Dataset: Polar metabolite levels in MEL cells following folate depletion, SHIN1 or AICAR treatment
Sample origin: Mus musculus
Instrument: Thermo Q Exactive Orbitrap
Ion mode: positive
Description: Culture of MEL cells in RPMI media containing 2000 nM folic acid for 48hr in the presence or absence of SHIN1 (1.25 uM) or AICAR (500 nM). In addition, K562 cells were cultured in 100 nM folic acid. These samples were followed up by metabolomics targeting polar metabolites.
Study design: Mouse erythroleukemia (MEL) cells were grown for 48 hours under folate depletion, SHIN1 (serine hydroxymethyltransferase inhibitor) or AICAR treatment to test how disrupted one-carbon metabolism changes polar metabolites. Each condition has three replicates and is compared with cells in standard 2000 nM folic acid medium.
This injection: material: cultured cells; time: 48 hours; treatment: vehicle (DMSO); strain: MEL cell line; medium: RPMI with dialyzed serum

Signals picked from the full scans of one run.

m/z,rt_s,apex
157.061,370,1.0e6
227.103,370,8.5e5
282.120,371,1.5e6
154.098,371,2.8e5
303.130,373,9.6e5
174.059,373,7.9e5
218.114,373,5.1e5
276.119,373,4.6e5
210.061,373,4.4e5
184.024,373,4.2e5
310.125,373,2.9e5
274.140,373,2.7e5
192.051,374,1.9e6
138.049,374,1.3e6
278.106,374,4.4e5
331.114,374,3.6e5
291.130,374,2.8e5
274.103,374,2.7e5
188.071,375,5.6e5
201.135,375,4.2e5
118.123,375,3.5e5
132.085,375,2.5e5
84.045,377,9.1e5
205.097,377,6.8e5
102.128,377,6.4e5
158.093,377,4.2e5
203.087,377,2.7e5
90.092,378,6.1e5
203.178,380,4.6e5
228.103,381,4.8e5
122.070,381,2.7e5
207.077,381,2.7e5
90.055,383,1.8e6
306.080,383,6.5e5
203.118,383,3.7e5
206.110,383,2.9e5
403.116,383,2.8e5
331.152,384,4.2e5
307.076,385,2.0e6
204.100,385,1.8e6
172.072,385,6.9e5
281.080,385,6.9e5
137.071,385,5.8e5
107.061,385,5.7e5
123.041,385,5.3e5
330.147,385,4.4e5
121.076,385,2.9e5
361.141,385,2.8e5
375.121,385,2.6e5
414.190,385,2.5e5
113.107,385,2.4e5
229.099,387,1.7e6
152.048,387,1.1e6
84.045,387,1.0e6
301.120,387,1.0e6
72.045,387,7.6e5
167.082,387,6.0e5
133.032,387,5.6e5
171.149,387,5.3e5
158.068,387,4.0e5
155.069,387,3.9e5
154.045,387,3.4e5
109.063,387,3.4e5
211.089,387,2.8e5
139.087,387,2.6e5
103.058,388,1.5e6
74.060,388,4.9e5
203.024,388,3.7e5
102.058,388,2.6e5
213.087,390,9.1e5
95.060,391,2.8e5
253.080,393,6.7e5
317.098,393,4.1e5
358.197,393,3.9e5
270.120,393,2.8e5
325.161,393,2.5e5
445.130,393,2.5e5
352.172,393,3.4e5
138.055,394,1.1e6
326.071,394,5.9e5
286.140,394,4.8e5
168.066,394,3.0e5
263.124,394,2.7e5
230.083,394,2.7e5
230.102,396,1.9e6
185.056,396,1.6e6
144.066,396,1.1e6
126.055,396,5.5e5
260.053,396,5.2e5
342.159,396,4.1e5
112.051,396,2.8e5
123.055,397,2.2e6
129.066,397,1.9e6
412.109,397,2.6e5
214.083,398,1.3e6
236.064,398,1.1e6
72.045,398,5.3e5
206.103,398,3.5e5
160.074,398,3.1e5
196.072,400,4.0e5
